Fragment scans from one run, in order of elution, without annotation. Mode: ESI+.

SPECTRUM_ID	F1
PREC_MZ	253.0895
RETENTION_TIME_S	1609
               m/e relative abundance
           100.098                 37
           123.167                 53
           137.117                 43
           139.110                 37
           141.117                 45
           143.047                 34
           151.132                 46
           169.106                125
           175.083                 30
           192.991                180
           195.079                425
           195.842                 27
           197.205                132
           207.203                 76
           210.989                762
           217.178                171
           235.165               1000
           236.135                 34

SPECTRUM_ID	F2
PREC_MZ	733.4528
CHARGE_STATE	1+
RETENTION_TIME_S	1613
               m/e relative abundance
           183.983               1000
           185.025                255
           279.186                 26
           361.207                 32
           437.152                 26
           533.427                 38
           603.397                 31
           621.538                 47
           635.545                 67
           638.265                 32
           648.300                 42
           651.206                 34
           660.236                 53
           670.560                 35
           673.772                 42
           675.372                 30
           715.590                174
           716.639                149

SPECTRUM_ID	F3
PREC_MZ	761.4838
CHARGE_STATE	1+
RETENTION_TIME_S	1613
               m/e relative abundance
           125.000                 22
           135.080                 32
           151.075                 95
           184.073               1000
           185.077                139
           191.143                342
           207.138                 94

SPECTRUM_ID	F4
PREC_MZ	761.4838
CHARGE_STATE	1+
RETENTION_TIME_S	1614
               m/e relative abundance
           184.056                153
           207.143                 84
           282.011                 35
           410.249                 63
           505.155                 52
           506.183                 59
           508.376                 37
           548.160                131
           576.675                 72
           604.319                 56
           642.456                 37
           659.783                 34
           660.477                 90
           698.453                765
           715.739                 48
           716.446               1000
           717.208                 44
           743.625                 44

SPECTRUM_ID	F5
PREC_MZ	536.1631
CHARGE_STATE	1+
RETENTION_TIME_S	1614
               m/e relative abundance
           147.066                 33
           149.045                557
           167.055                126
           221.084                110
           223.063                 88
           225.043                 38
           239.095                 44
           281.051                713
           299.062               1000
           326.966                 63
           341.018                 80
           344.977                229
           355.070                 20
           359.029                178
           415.037                430
           503.108                 27

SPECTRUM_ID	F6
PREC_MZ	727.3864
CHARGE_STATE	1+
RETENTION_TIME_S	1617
               m/e relative abundance
           369.286                 49
           370.310                124
           426.766                 32
           447.197                 30
           481.085                 32
           580.819                 29
           591.830                 32
           607.672                 90
           629.561                752
           653.318                261
           654.369               1000
           664.688                 36
           667.236                 43
           668.732                 75
           669.390                648
           691.535                 27
           709.444                119
           710.481                 27

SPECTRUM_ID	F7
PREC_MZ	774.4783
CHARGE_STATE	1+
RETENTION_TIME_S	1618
               m/e relative abundance
           184.095                428
           295.156                139
           376.186                151
           546.681                 96
           589.670                370
           633.636                206
           636.489                109
           644.524                126
           657.461                115
           676.709                177
           687.440                168
           714.370                100
           715.219                127
           716.274                304
           738.613                 90
           756.041                290
           756.689               1000
           757.605                143

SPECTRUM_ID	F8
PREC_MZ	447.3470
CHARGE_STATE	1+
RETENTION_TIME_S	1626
               m/e relative abundance
            85.077                160
            99.054                 81
           141.105                731
           148.957                 59
           217.232                 28
           289.070               1000
           307.158                399
           317.180                 31
           343.118                 50
           359.054                 25
           384.116                 28
           387.391                 51
           389.332                 33
           402.398                 55
           411.313                 41
           429.292                283
           430.183                101
           431.115                723

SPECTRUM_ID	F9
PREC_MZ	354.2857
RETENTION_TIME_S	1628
               m/e relative abundance
           103.074               1000
           175.055                674
           266.998                251
           309.191                 81
           337.226                354

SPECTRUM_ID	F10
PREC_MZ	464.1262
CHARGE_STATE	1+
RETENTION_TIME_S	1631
               m/e relative abundance
           113.152                 49
           123.096                 41
           171.172                 34
           181.126                 34
           307.141                 34
           334.285                 75
           383.217                 53
           388.198                 29
           390.248                 44
           401.296                109
           403.785                 60
           404.426                 63
           407.285                 30
           408.202                 40
           419.200                585
           445.461                290
           446.353                770
           447.141               1000

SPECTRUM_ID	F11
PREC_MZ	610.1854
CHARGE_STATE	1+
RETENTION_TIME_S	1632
               m/e relative abundance
           149.045                156
           167.055                 43
           221.084                279
           239.095                129
           267.000                 39
           281.051                149
           285.010                283
           299.062                196
           344.976                 47
           355.070               1000
           400.986                 97
           415.037                 91
           418.996                 60
           489.056                 21

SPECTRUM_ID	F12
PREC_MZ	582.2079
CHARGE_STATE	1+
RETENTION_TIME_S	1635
               m/e relative abundance
           223.018                 45
           297.102                 22
           354.985                 41
           371.065               1000
           433.269                 21
           439.409                 21
           445.102                 24
           477.090                 34
           501.402                 25
           503.177                 22
           519.137                203
           526.180                 82
           537.426                118
           564.410                 44
           565.347                 37

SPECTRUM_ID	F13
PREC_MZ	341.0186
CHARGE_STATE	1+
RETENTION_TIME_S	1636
               m/e relative abundance
            95.087                 99
           111.026                108
           137.095                129
           211.058                103
           253.283                122
           266.984                129
           279.156                114
           281.227                825
           283.097                137
           285.326                136
           295.249                163
           296.281                200
           299.219                329
           305.311                126
           322.401                246
           323.235               1000
           324.888                347
           326.022                297

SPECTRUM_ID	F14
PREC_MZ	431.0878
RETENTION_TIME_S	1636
               m/e relative abundance
            98.984                441
           149.045                271
           150.044                 36
           151.042                101
           167.056                 65
           208.953                168
           210.950                 75
           225.043                 42
           311.295                100
           320.919                 27
           326.985                 36
           341.018                115
           342.019                146
           343.016                616
           359.029                194
           360.030                225
           361.027               1000
           431.088                171

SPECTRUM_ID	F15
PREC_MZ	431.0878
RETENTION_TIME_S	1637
               m/e relative abundance
           237.001                 35
           311.237                 67
           318.884                 77
           320.876                162
           340.961                156
           341.980                185
           342.963               1000
           343.893                 21
           360.783                 34
           386.319                 24
           413.245                 25
           414.976                117

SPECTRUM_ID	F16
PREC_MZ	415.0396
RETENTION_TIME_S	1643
               m/e relative abundance
           175.125                 42
           326.949               1000
           327.990                 72
           333.243                 83
           336.310                 48
           341.092                 68
           345.033                 89
           351.265                106
           352.287                 78
           354.294                 43
           355.128                113
           357.320                 97
           369.317                131
           370.152                240
           370.965                 79
           373.137                124
           396.337                104
           397.360                433

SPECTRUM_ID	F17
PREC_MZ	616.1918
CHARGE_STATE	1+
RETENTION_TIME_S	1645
               m/e relative abundance
           360.116                186
           380.236                155
           415.007                214
           473.777                150
           477.237                223
           517.427                387
           518.471                212
           553.341                670
           554.345                170
           556.234                288
           557.490                277
           571.464                502
           572.555                151
           597.642                174
           598.438               1000
           599.420                860
           606.957                425
           607.616                954

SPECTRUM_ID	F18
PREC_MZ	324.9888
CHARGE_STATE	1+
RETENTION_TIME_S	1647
               m/e relative abundance
           111.014                 65
           124.991                 75
           185.080                 50
           193.092                126
           209.206                 54
           213.215                 61
           251.111                 94
           265.146                147
           267.328                100
           268.176                 60
           279.248                 70
           280.262                122
           283.243                 75
           284.127                 92
           289.314                301
           306.344                 88
           307.332               1000
           308.037                137

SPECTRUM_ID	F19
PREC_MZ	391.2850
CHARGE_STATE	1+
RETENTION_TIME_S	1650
               m/e relative abundance
           113.048                398
           148.937                996
           166.982                186
           261.064                260
           279.082               1000
           328.277                 37
           333.157                 23
           345.376                 20
           373.324                101

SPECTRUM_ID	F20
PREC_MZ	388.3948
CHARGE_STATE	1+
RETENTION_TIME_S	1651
               m/e relative abundance
           163.159                120
           183.135                 81
           260.974                 51
           267.336                138
           268.322                 64
           269.328                 50
           283.257                 61
           289.265                 47
           307.273                 68
           309.270                130
           324.388                 71
           325.256                562
           328.282                 91
           329.161                 51
           330.315                 57
           343.232               1000
           370.328                352
           371.239                397

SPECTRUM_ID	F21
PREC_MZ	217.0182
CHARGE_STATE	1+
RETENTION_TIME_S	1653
               m/e relative abundance
           101.003                 87
           108.993                 64
           111.084                101
           115.097                119
           129.038                 84
           132.930                 50
           143.066                110
           144.973                113
           147.089                 60
           155.039                380
           156.990                906
           158.072                 87
           159.028                 44
           173.055                925
           175.026                 43
           175.954               1000
           199.044                596
           200.083                 46

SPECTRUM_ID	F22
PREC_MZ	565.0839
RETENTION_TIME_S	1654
               m/e relative abundance
           195.000                 49
           255.098                 38
           309.358                 60
           355.237                 39
           370.987               1000
           404.452                 40
           477.144                 71
           478.316                 46
           502.524                 41
           505.532                187
           506.801                 62
           507.481                 91
           519.487                 68
           520.692                 50
           529.625                 69
           546.558                259
           547.535                346
           548.494                128

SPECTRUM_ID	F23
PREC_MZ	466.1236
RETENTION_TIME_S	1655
               m/e relative abundance
           123.159                 66
           157.155                 27
           222.064                 26
           239.212                 35
           312.301                186
           341.217                 33
           369.273                 31
           385.259                 47
           390.296                 30
           392.316                 42
           403.247                146
           406.235                 64
           419.400                 38
           421.356                458
           423.344                 58
           447.496                228
           448.353               1000
           449.217                356

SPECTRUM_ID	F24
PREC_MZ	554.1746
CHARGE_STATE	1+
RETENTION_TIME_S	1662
               m/e relative abundance
           311.368                220
           341.107                287
           342.097                458
           403.002                182
           404.039                657
           411.455                229
           413.479                122
           449.448                154
           465.680                123
           473.412                214
           491.358                789
           494.253                202
           496.130                287
           508.847                382
           509.448               1000
           535.651                603
           536.495                450
           537.477                636

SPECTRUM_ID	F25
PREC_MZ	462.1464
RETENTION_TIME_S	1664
               m/e relative abundance
           341.415                 29
           381.282                 30
           399.321                130
           417.314                 88
           443.431                 60
           444.420                140
           445.143               1000
           445.898                 25

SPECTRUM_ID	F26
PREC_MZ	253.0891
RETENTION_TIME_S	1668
               m/e relative abundance
            98.984                 37
           100.112                 71
           108.927                489
           109.102                 50
           116.968                120
           126.937                118
           132.963                150
           150.974                 56
           168.984               1000
           195.036                382
           197.118                 58
           207.212                 39
           211.031                156
           211.153                 37
           217.159                 48
           235.147                 46
           235.168                 63
           235.206                 66

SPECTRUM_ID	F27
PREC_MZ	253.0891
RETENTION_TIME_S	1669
               m/e relative abundance
            97.003                 28
           111.059                 42
           121.099                 28
           123.093                 52
           141.132                 33
           153.121                 66
           165.152                 46
           169.053                 40
           181.065                 54
           193.039                148
           194.970                428
           197.074                 83
           207.156                143
           211.066                745
           217.223                209
           225.229                 37
           235.173               1000
           236.186                 58

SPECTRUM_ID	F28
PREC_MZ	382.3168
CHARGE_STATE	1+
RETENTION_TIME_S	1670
               m/e relative abundance
            91.970                 31
            95.085                 37
           103.076               1000
           110.917                 43
           141.187                 32
           197.106                 36
           212.765                 31
           222.152                 41
           239.864                 37
           289.723                 34
           293.163                 33
           297.165                 29
           311.291                 37
           364.206                 40

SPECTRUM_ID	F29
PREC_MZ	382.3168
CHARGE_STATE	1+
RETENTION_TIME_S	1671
               m/e relative abundance
           103.018               1000
           175.050                542
           322.241                 42
           324.210                 36
           325.122                 29
           336.292                 55
           337.225                305
           338.224                 35
           340.265                 24
           346.418                 45
           347.280                 33
           364.354                277
           365.442                 64

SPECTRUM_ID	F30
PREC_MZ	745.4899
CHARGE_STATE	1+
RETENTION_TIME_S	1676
               m/e relative abundance
           135.081                154
           149.096                 34
           163.148                 48
           184.073                129
           185.079                 26
           191.143               1000

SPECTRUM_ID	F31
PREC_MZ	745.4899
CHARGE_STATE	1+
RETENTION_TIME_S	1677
               m/e relative abundance
           191.129                546
           191.812                 44
           410.099                213
           466.393                 35
           508.415                 48
           531.444                 38
           532.244                354
           555.357                 35
           588.200                192
           604.726                 83
           615.327                 38
           644.391               1000
           647.538                 58
           685.559                 57
           686.551                 40
           700.405                848
           726.873                 41
           727.653                129

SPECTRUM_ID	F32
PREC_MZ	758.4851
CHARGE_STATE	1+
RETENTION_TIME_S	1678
               m/e relative abundance
           184.006                779
           221.058                 58
           280.995               1000
           282.028                 76
           341.017                118
           355.078                221
           415.255                 52
           429.081                483
           430.095                 95
           503.070                915
           504.117                106
           573.405                 55
           617.606                 38
           698.566                115
           699.568                151
           713.581                 59
           740.545                248
           741.483                 39

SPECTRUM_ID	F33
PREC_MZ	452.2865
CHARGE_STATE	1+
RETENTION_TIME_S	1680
               m/e relative abundance
           151.120                 20
           258.310                 57
           279.121                 28
           323.092                 22
           336.238                 21
           353.248                 35
           389.255                125
           392.234                 59
           394.307                 39
           395.069                 28
           406.359                 60
           407.242               1000
           408.053                 25
           416.493                 50
           417.282                 37
           434.182                301
           435.508                171
           444.229                 34

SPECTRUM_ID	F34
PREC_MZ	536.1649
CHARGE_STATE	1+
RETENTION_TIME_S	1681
               m/e relative abundance
           147.066                 35
           149.045                538
           167.056                129
           221.085                115
           223.064                 94
           225.043                 36
           239.095                 58
           281.052                708
           299.062               1000
           326.966                 56
           341.019                 91
           344.977                214
           355.069                 25
           359.029                156
           415.037                468
           503.109                 21

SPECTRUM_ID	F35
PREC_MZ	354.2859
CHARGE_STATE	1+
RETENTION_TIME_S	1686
               m/e relative abundance
           103.034               1000
           175.061                786
           266.990                208
           309.218                 55
           336.378                120
           337.240                307
           339.126                 22

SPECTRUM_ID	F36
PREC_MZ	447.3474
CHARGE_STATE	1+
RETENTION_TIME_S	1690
               m/e relative abundance
           141.079               1000
           149.097                 62
           167.081                 45
           225.085                 27
           289.133                993
           307.246                422
           326.325                 25
           343.141                 45
           371.268                 31
           384.252                 88
           387.290                 83
           389.382                 34
           391.148                 29
           402.249                 89
           403.707                 28
           429.353                197
           430.282                136
           431.170                903

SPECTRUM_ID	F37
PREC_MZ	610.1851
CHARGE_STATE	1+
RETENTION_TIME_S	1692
               m/e relative abundance
           149.045                158
           167.056                 36
           221.084                276
           225.042                 24
           239.095                120
           266.998                 42
           281.051                131
           285.010                291
           299.062                188
           311.295                127
           344.976                 58
           355.070               1000
           400.984                110
           415.036                 98
           418.995                 69

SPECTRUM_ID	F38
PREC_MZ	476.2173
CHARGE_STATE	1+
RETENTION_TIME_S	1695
               m/e relative abundance
           123.087                 49
           135.072                 54
           169.075                 46
           185.144                 34
           299.205                 66
           327.132                 59
           340.885                 73
           346.276                 42
           355.147                145
           371.105               1000
           395.280                 50
           397.309                 36
           413.128                208
           416.162                 63
           420.426                123
           431.361                210
           458.237                306
           459.350                378

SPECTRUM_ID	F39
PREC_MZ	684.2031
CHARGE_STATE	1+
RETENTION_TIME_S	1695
               m/e relative abundance
           149.045                282
           167.055                 38
           221.084                347
           223.063                 50
           225.043                283
           239.095                183
           266.998                 31
           281.051                122
           285.010                190
           299.062                164
           341.018                628
           342.998                 28
           355.070                545
           359.029               1000
           400.983                135
           418.996                 54
           429.089                332
           475.005                 63

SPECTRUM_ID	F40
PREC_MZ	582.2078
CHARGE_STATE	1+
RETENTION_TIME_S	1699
               m/e relative abundance
           223.103                 50
           355.012                 36
           371.062               1000
           372.081                 26
           433.169                 25
           477.050                 28
           501.475                 48
           505.174                 52
           518.163                 22
           519.317                275
           522.392                 27
           526.225                112
           536.746                 39
           537.460                192
           564.373                136
           565.539                 57
           569.762                 25
           574.074                 25

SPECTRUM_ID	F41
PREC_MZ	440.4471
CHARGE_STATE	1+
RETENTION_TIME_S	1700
               m/e relative abundance
           181.130                 36
           283.108                 25
           337.219                 33
           339.166                 28
           341.008                 39
           359.283                 43
           367.297                 29
           377.226                137
           380.267                106
           381.263                 25
           382.109                 36
           384.308                 32
           395.297               1000
           396.019                 67
           405.342                 39
           422.282                243
           423.366                505
           424.144                 28

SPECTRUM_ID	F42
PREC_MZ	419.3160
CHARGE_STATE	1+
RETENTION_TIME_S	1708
               m/e relative abundance
            71.102                 64
           127.045                532
           133.032                 50
           148.953                124
           195.027                165
           265.198                105
           273.870                 59
           275.054               1000
           293.141                495
           345.247                 83
           356.054                 78
           358.959                145
           361.090                 97
           363.135                 62
           374.125                147
           375.244                 90
           401.282                314
           402.208                112

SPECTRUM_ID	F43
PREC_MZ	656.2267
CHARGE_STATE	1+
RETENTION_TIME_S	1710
               m/e relative abundance
           105.852                 68
           122.831                 65
           149.045                 97
           203.965                 74
           223.064                285
           267.143                 72
           281.051                116
           285.010                189
           299.062                113
           301.270                 68
           355.070               1000
           359.028                177
           371.104                112
           373.312                 81
           421.426                 73
           431.468                 71
           461.491                 75
           608.626                 67

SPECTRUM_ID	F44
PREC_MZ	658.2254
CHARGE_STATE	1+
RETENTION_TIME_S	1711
               m/e relative abundance
           207.033                 88
           209.062                 58
           223.087                284
           224.015                115
           225.033                161
           297.119                 44
           355.069                181
           356.050                142
           357.044                377
           371.079                584
           372.100                420
           373.075               1000
           391.130                 42
           431.142                 51
           445.107                155
           446.076                143
           447.090                494
           595.072                430

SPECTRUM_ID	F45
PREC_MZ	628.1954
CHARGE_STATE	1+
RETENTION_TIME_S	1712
               m/e relative abundance
           203.214                 32
           207.000                106
           222.966                379
           241.031                 38
           269.190                 31
           341.256                485
           342.316                141
           343.231                 31
           355.126                191
           371.076               1000
           389.165                 59
           445.092                340
           565.476                 56
           583.244                 37
           593.059                296
           609.553                 51
           610.514                143
           611.366                 93

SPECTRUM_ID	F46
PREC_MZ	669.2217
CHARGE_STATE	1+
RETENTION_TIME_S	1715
               m/e relative abundance
           421.337                146
           447.177                138
           483.199                311
           484.355                643
           535.036                145
           537.478                137
           539.279                154
           545.562                137
           571.510               1000
           575.404                197
           605.632                483
           606.529                227
           613.304                171
           633.279                151
           638.995                147
           650.543                253
           651.541                824
           652.968                157

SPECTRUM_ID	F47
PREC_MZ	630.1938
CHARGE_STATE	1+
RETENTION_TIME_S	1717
               m/e relative abundance
           206.965                 93
           223.075                466
           224.089                111
           225.152                110
           240.952                 57
           355.115                 83
           356.161                 66
           357.133                140
           371.110                498
           372.128                338
           373.094               1000
           390.456                 50
           445.255                118
           446.201                130
           447.202                394
           595.107                650
           612.580                189
           613.372                105

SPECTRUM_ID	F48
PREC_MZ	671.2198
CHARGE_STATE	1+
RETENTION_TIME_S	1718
               m/e relative abundance
           371.400                241
           372.142                351
           449.207                436
           476.309                524
           483.706                253
           493.313                236
           506.253                301
           551.753                642
           567.410                695
           573.678               1000
           586.376                287
           598.411                369
           607.491                293
           608.398                526
           635.883                268
           641.129                655
           653.395                739
           654.037                394

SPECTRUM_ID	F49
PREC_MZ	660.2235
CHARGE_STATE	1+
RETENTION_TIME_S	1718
               m/e relative abundance
           208.917                 76
           223.041                200
           224.051                152
           224.980                335
           355.072                 79
           356.069                105
           357.045                398
           358.125                168
           359.038                193
           371.137                181
           372.078                281
           373.068               1000
           374.104                536
           375.072                734
           447.109                311
           448.177                211
           449.147                443
           597.047                548

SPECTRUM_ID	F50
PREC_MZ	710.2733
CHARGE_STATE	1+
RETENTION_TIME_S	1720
               m/e relative abundance
           223.085                261
           371.077               1000
           445.223                217
           478.257                180
           503.269                281
           525.515                318
           537.130                179
           576.825                289
           578.846                152
           592.927                536
           599.148                260
           612.749                317
           615.175                155
           647.545                642
           650.215                185
           652.504                166
           665.618                697
           692.449                721

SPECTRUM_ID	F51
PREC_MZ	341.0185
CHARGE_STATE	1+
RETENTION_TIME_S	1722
               m/e relative abundance
            83.086                167
            97.092                229
           109.060                269
           111.121                182
           123.036                321
           137.131                139
           249.223                128
           267.220                529
           281.151                385
           283.276                 80
           285.263               1000
           295.258                118
           296.284                120
           305.275                103
           322.263                197
           323.157                491
           324.963                794
           326.072                344

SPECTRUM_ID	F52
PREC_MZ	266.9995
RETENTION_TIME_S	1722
               m/e relative abundance
           250.968                 16
           251.977                  6
           252.946                  5
           267.000               1000

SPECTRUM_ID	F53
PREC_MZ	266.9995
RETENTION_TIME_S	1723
               m/e relative abundance
           109.141                 55
           111.076                 47
           133.174                 59
           151.164                 58
           155.092                107
           165.056                 66
           169.091                109
           195.091                 57
           203.095                 64
           206.150                 58
           207.147                103
           209.135                 98
           211.172                177
           221.133                 93
           231.121                208
           239.250                106
           248.286                148
           249.163               1000

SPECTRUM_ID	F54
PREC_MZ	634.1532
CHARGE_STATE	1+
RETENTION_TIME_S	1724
               m/e relative abundance
           633.233               1000
           634.202                470

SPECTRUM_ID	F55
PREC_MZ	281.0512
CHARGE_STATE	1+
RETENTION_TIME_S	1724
               m/e relative abundance
           254.962                  7
           265.020                128
           266.999                 29
           281.052               1000

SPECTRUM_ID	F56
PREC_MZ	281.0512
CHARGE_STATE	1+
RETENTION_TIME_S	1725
               m/e relative abundance
           104.987                 43
           111.116                 59
           123.082                 50
           143.108                 36
           179.200                 42
           193.036                 36
           199.226                 41
           203.183                 43
           206.203                 41
           207.114                 85
           221.130                293
           223.061                134
           235.279                 71
           239.161                 65
           245.306                172
           253.242                 48
           263.200               1000
           264.174                116

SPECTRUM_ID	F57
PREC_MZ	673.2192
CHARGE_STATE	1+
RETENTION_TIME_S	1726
               m/e relative abundance
           298.214                255
           311.157                336
           373.151                355
           382.300                493
           397.238                270
           451.121                281
           484.831                336
           507.087                273
           585.336                387
           596.238                278
           609.896                348
           613.524                292
           629.053                247
           638.380                886
           654.801                353
           655.432               1000
           656.538                983
           657.261                861

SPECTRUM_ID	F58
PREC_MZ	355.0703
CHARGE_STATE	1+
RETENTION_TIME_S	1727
               m/e relative abundance
           266.999                 86
           267.999                135
           268.978                 34
           269.978                 47
           285.010                624
           286.010               1000
           340.039                 40
           355.070                193

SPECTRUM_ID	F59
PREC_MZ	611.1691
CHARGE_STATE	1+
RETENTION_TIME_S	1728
               m/e relative abundance
           149.045                240
           221.085                293
           222.084                 67
           223.081                113
           239.096                108
           241.093                 53
           281.052                130
           283.049                 61
           285.011                203
           286.010                143
           287.007                146
           299.062                171
           301.059                 93
           355.070                577
           356.071                344
           357.068               1000
           402.982                119
           417.036                100

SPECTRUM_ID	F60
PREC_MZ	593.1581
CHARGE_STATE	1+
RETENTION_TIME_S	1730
               m/e relative abundance
           195.034                 99
           281.173                 65
           355.046               1000
           371.157                105
           399.208                 73
           475.533                 44
           503.424                 47
           517.058                 69
           529.678                 73
           533.303                 55
           535.157                125
           547.433                142
           548.415                 96
           557.549                 53
           574.515                187
           575.422                202
           577.138                231
           585.043                171

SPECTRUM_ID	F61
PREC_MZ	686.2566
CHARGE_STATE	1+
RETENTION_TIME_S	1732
               m/e relative abundance
           280.989                109
           341.030                111
           341.986                 52
           343.016                 81
           355.030                280
           356.030                 61
           357.061                162
           371.088                157
           429.163                376
           430.125                314
           431.061               1000
           545.467                 98
           588.537                 54
           622.890                 52
           626.436                 65
           667.723                 66
           668.433                151
           669.316                 70

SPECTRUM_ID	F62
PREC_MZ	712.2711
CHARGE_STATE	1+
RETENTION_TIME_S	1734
               m/e relative abundance
           371.173                215
           373.075                208
           447.368                184
           522.428                302
           527.468                239
           579.507                204
           580.531                229
           595.132                333
           600.790                571
           607.479                353
           614.617                554
           616.977                255
           625.538                535
           649.425                647
           654.451                247
           667.671                221
           694.329               1000
           695.342                592

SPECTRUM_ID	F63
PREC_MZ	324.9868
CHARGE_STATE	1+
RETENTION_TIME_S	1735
               m/e relative abundance
           122.961                 71
           137.175                 58
           179.164                 66
           207.244                 71
           213.158                 63
           240.285                 53
           249.181                 50
           253.205                 57
           265.092                211
           267.241                 71
           279.182                178
           280.283                 73
           281.161                 54
           283.151                 81
           289.312                198
           293.308                 67
           307.276               1000
           308.330                 51

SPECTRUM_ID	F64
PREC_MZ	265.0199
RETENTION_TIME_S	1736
               m/e relative abundance
           122.992                 53
           135.176                 67
           151.185                113
           153.142                 41
           177.215                 60
           182.950                 35
           187.146                 52
           191.210                180
           205.098                 94
           207.065                156
           219.161                 93
           221.138                 69
           223.077                 59
           229.256                149
           237.191                100
           246.238                126
           247.269               1000
           248.221                106

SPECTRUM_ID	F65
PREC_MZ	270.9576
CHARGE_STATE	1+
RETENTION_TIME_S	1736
               m/e relative abundance
           118.989                 79
           125.106                 90
           151.135                 79
           158.154               1000
           171.222                 74
           175.164                 77
           201.913                 82
           250.955                115

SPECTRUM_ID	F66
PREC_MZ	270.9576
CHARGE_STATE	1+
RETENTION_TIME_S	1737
               m/e relative abundance
           135.988                 83
           141.128                 63
           159.163                687
           197.140                146
           210.221                 50
           210.979                532
           211.950                106
           213.138                 82
           225.091                125
           227.044                143
           229.135                285
           230.113                284
           235.191                195
           239.276                 65
           251.190                 57
           252.101                465
           253.242               1000
           254.108                197

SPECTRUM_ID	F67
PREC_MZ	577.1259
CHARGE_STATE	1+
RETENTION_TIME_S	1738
               m/e relative abundance
           221.038                922
           237.160                121
           265.246                228
           280.970                467
           321.229                 99
           355.095               1000
           414.980                342
           447.377                111
           489.116                482
           503.457                183
           515.397                123
           517.470                260
           518.775                103
           519.390                300
           532.299                200
           541.472                 95
           558.641                349
           559.502                723

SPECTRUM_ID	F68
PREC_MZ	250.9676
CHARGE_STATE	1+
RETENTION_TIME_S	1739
               m/e relative abundance
            97.127                 47
           107.039                 52
           121.075                 56
           123.127                114
           125.146                 42
           149.139                 58
           153.106                 43
           166.990                 57
           173.209                 38
           175.027                281
           191.192                137
           191.913                 43
           193.145                 62
           205.087                168
           215.207                122
           219.158                 86
           222.955                164
           233.150               1000

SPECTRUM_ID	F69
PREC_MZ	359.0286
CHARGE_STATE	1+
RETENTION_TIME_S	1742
               m/e relative abundance
            93.054                 27
           106.852                 29
           124.134                 27
           133.066                 28
           137.070                 31
           207.028                 30
           241.860                 32
           268.995                110
           270.992                160
           272.972                 52
           286.012                 56
           287.007                724
           288.008                301
           289.005               1000
           309.915                 28

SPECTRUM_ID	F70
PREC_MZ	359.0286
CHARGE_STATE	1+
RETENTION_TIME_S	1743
               m/e relative abundance
           135.110                 34
           256.262                 29
           269.130                158
           270.044                108
           271.091                506
           275.082                 43
           278.202                 40
           289.181                 34
           295.220                 31
           301.098                 34
           303.295                 35
           313.255                 81
           314.250                238
           315.204                 39
           321.212                 33
           341.388               1000
           342.281                 81
           343.103                 86

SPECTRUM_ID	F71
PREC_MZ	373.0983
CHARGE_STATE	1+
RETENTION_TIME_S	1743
               m/e relative abundance
           149.045                 26
           195.038                 21
           267.000                 26
           268.001                 22
           268.996                146
           270.976                 31
           283.050                 48
           283.264                 50
           285.010                247
           286.010                166
           287.007               1000
           301.059                 60
           341.036                 25
           357.068                708

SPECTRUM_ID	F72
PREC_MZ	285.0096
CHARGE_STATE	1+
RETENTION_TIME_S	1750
               m/e relative abundance
           193.020                125
           197.210                 30
           203.041                 29
           225.083                 85
           227.068                 20
           239.246                 36
           240.211                 45
           243.149                 63
           249.254                 20
           253.254                 65
           257.293                 28
           267.089                443
           268.219                 74
           268.976               1000

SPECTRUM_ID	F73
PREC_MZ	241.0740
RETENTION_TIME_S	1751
               m/e relative abundance
           113.108                 32
           121.139                 32
           123.157                 47
           127.109                 44
           129.009                 36
           134.994                 39
           157.119                 30
           165.100                 44
           169.215                 34
           177.136                 52
           179.094                 40
           181.101                117
           183.088                 49
           195.153                 99
           196.142                 63
           205.160                239
           223.130               1000
           224.153                 35

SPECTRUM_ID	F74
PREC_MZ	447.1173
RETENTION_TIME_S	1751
               m/e relative abundance
           134.968                 33
           149.024                 36
           149.045                312
           151.042                 79
           167.001                 54
           167.056                 48
           225.045                 52
           227.038                 50
           326.983                 34
           341.016                 62
           342.019                104
           343.016                604
           344.992                 46
           359.029                182
           360.029                135
           361.026               1000
           421.701                 31
           431.086                 98

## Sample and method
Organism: Mus musculus
MS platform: LTQ Orbitrap Velos Pro
Time: 7 days
Method: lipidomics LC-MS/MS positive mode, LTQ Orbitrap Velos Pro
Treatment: mock inoculation (PBS)
Material: lung
Study: Mouse lung lipidomics response to a wild type infectious clone of H7N9 Influenza virus and mutants
MassIVE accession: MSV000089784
